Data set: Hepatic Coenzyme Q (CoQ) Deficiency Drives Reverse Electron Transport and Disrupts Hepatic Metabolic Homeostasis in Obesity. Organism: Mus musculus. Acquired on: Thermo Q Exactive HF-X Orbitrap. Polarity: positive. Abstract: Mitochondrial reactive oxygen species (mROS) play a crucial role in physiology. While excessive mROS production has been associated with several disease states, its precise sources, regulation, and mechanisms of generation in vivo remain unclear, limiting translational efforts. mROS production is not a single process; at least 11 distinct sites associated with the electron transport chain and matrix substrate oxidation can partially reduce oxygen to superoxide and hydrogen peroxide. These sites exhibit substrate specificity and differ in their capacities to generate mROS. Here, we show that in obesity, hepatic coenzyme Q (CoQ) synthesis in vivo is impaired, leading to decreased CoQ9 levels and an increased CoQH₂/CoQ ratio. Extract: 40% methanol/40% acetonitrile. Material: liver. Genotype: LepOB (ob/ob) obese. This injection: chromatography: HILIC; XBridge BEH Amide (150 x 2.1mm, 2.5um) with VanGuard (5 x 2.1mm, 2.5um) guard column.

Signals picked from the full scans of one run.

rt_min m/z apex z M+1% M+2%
10.16 288.087 7.0e4 - - -
10.16 226.211 5.2e4 - - -
10.16 311.102 4.9e4 - - -
10.16 322.848 4.3e4 - - -
10.16 189.073 3.5e4 - - -
10.16 163.123 3.0e4 - - -
10.16 315.087 2.6e4 - - -
10.16 431.165 2.0e4 - - -
10.16 449.338 1.8e4 - - -
10.16 149.129 1.7e4 - - -
10.16 240.916 1.7e4 - - -
10.16 344.114 1.7e4 - - -
10.18 276.940 8.1e4 - - -
10.18 146.949 2.9e4 - - -
10.18 572.236 2.8e4 - - -
10.18 205.170 2.8e4 - - -
10.18 285.179 2.5e4 - - -
10.18 303.087 2.5e4 - - -
10.18 360.147 2.0e4 - - -
10.18 232.141 1.9e4 - - -
10.18 227.176 1.5e4 - - -
10.18 316.082 1.4e4 - - -
10.21 281.048 1.4e5 - - -
10.21 457.161 2.1e4 - - -
10.21 235.061 1.8e4 - - -
10.21 84.045 1.6e4 - - -
10.21 242.907 1.6e4 - - -
10.21 215.126 1.5e4 - - -
10.23 292.127 2.0e4 - - -
10.23 251.056 2.0e4 - - -
10.23 179.126 2.0e4 - - -
10.23 94.066 2.0e4 - - -
10.23 746.098 1.6e4 - - -
10.23 229.034 1.5e4 - - -
10.25 168.150 1.9e4 - - -
10.28 180.150 1.7e4 - - -
10.30 426.992 2.5e4 - - -
10.30 80.050 1.4e4 - - -
10.32 405.010 8.4e4 - - -
10.32 422.036 4.2e4 - - -
10.32 220.926 2.3e4 - - -
10.32 133.076 1.8e4 - - -
10.32 178.142 1.6e4 - - -
10.32 106.066 1.5e4 - - -
10.35 245.107 1.4e4 - - -
10.40 144.102 7.9e4 - - -
10.40 255.132 5.6e4 - - -
10.40 393.297 5.0e4 - - -
10.40 147.014 1.8e4 - - -
10.40 195.174 1.5e4 - - -
10.45 221.090 1.5e4 - - -
10.47 335.125 5.3e4 1 33 -
10.47 261.110 2.2e4 - - -
10.49 413.266 4.8e4 - - -
10.49 226.905 1.9e4 - - -
10.49 252.123 1.6e4 - - -
10.49 157.122 1.5e4 - - -
10.52 293.103 1.7e4 - - -
10.57 333.058 3.2e4 - - -
10.57 138.055 1.5e4 - - -
10.59 124.087 7.0e4 - - -
10.59 655.170 4.4e4 - - -
10.59 316.188 2.3e4 - - -
10.62 157.084 2.2e4 - - -
10.62 392.907 1.6e4 - - -
10.64 164.074 1.1e5 - - -
10.64 102.055 9.3e4 - - -
10.64 389.132 9.0e4 - - -
10.64 411.114 1.6e4 - - -
10.80 298.097 3.8e4 - - -
10.84 250.094 7.4e4 - - -
10.90 401.141 3.9e4 - - -
10.90 250.892 1.8e4 - - -
10.90 189.052 1.4e4 - - -
10.92 340.882 2.1e4 - - -
10.97 161.129 1.7e4 - - -
10.97 151.087 1.5e4 - - -
10.97 401.151 1.4e4 - - -
11.00 249.064 3.6e4 - - -
11.02 234.918 1.7e5 - - -
11.02 168.946 1.0e5 - - -
11.02 144.928 5.6e4 - - -
11.02 689.211 1.4e4 - - -
11.05 334.865 1.9e4 - - -
11.08 327.597 2.4e4 - - -
11.08 145.015 2.1e4 - - -
11.08 346.233 1.5e4 - - -
11.08 684.256 1.4e4 - - -
11.10 268.893 6.5e4 - - -
11.10 318.900 2.7e4 - - -
11.10 195.174 1.4e4 - - -
11.13 130.159 8.5e4 - - -
11.15 350.896 2.9e4 - - -
11.15 231.084 1.4e4 - - -
11.18 374.858 2.0e4 - - -
11.18 226.988 1.6e4 - - -
11.18 80.050 1.5e4 - - -
11.20 352.223 2.2e4 - - -
11.20 330.098 1.5e4 - - -
11.20 115.089 1.3e4 - - -
11.23 174.082 6.5e4 - - -
11.25 744.083 7.3e4 1 20 -
11.25 274.910 5.6e4 - - -
11.25 296.918 1.8e4 - - -
11.28 766.065 1.4e4 - - -
11.33 144.950 2.5e4 - - -
11.33 138.091 1.4e4 - - -
11.35 227.175 1.3e4 - - -
11.38 154.134 1.5e4 - - -
11.48 357.123 2.9e4 - - -
11.48 529.985 2.9e4 - - -
11.48 545.950 1.4e4 - - -
11.50 318.202 3.5e4 - - -
11.50 567.932 2.0e4 - - -
11.56 129.052 4.2e4 - - -
11.71 272.018 8.5e4 - - -
11.71 425.044 3.3e4 - - -
11.87 196.154 1.4e4 - - -
11.92 144.951 2.0e4 - - -
12.02 227.116 4.6e4 - - -
12.07 179.035 1.8e4 - - -
12.07 250.949 1.8e4 - - -
12.07 375.224 1.6e4 - - -
12.07 346.233 1.5e4 - - -
12.15 145.015 2.2e4 - - -
12.20 416.868 1.4e4 - - -
12.22 173.103 1.4e4 - - -
12.32 195.073 1.8e4 - - -
12.35 274.013 3.6e4 - - -
12.35 149.931 1.6e4 - - -
12.38 279.686 2.6e4 - - -
12.38 200.997 2.6e4 - - -
12.38 240.181 2.5e4 - - -
12.38 484.976 1.4e4 - - -
12.40 199.001 6.5e4 - - -
12.40 146.165 2.0e4 - - -
12.43 115.954 1.8e4 - - -
12.45 255.981 1.6e4 - - -
12.45 393.209 1.4e4 - - -
12.48 320.918 3.4e4 - - -
12.48 144.063 2.5e4 - - -
12.48 302.869 1.6e4 - - -
12.50 211.192 1.9e4 - - -
12.50 241.156 1.5e4 - - -
12.53 157.975 4.5e4 - - -
12.53 263.911 1.5e4 - - -
12.53 181.974 1.4e4 - - -
12.55 484.277 4.0e4 - - -
12.55 284.207 1.6e4 - - -
12.58 189.135 8.0e4 - - -
12.58 195.174 1.6e4 - - -
12.58 140.032 1.5e4 - - -
12.60 70.066 4.2e4 - - -
12.60 159.970 2.2e4 - - -
12.60 338.968 1.8e4 - - -
12.60 99.979 1.7e4 - - -
12.60 140.999 1.5e4 - - -
12.60 181.982 1.5e4 - - -
12.63 155.079 7.7e4 - - -
12.65 296.957 2.9e4 - - -
12.65 176.983 1.8e4 - - -
12.65 139.972 1.7e4 - - -
12.68 310.904 5.1e4 - - -
12.68 368.946 1.9e4 - - -
12.68 175.985 1.7e4 - - -
12.71 188.140 2.6e4 - - -
12.71 95.061 2.4e4 - - -
12.71 195.018 1.5e4 - - -
12.71 297.991 1.3e4 - - -
12.73 120.983 1.5e4 - - -
12.73 378.960 1.4e4 - - -
12.73 279.942 1.3e4 - - -
12.75 326.935 3.2e4 - - -
12.75 280.926 1.7e4 - - -
12.75 402.921 1.6e4 - - -
12.75 182.024 1.6e4 - - -
12.78 113.108 8.7e4 - - -
12.78 146.948 1.4e4 - - -
12.81 244.932 1.1e5 - - -
12.81 302.974 5.6e4 - - -
12.81 157.074 2.5e4 - - -
12.81 308.886 2.0e4 - - -
12.81 138.055 1.5e4 - - -
12.81 157.029 1.5e4 - - -
12.81 150.113 1.4e4 - - -
12.81 226.180 1.4e4 - - -
12.83 170.093 5.4e4 - - -
12.83 111.056 2.2e4 - - -
12.83 93.045 1.9e4 - - -
12.83 170.118 1.7e4 - - -
12.83 176.116 1.6e4 - - -
12.83 84.045 1.3e4 - - -
12.85 286.943 4.8e4 - - -
12.85 344.984 2.6e4 - - -
12.85 158.093 1.8e4 - - -
12.85 266.106 1.7e4 - - -
12.85 114.114 1.5e4 - - -
12.85 188.092 1.4e4 - - -
12.88 144.950 2.8e4 - - -
12.91 115.123 2.0e4 - - -
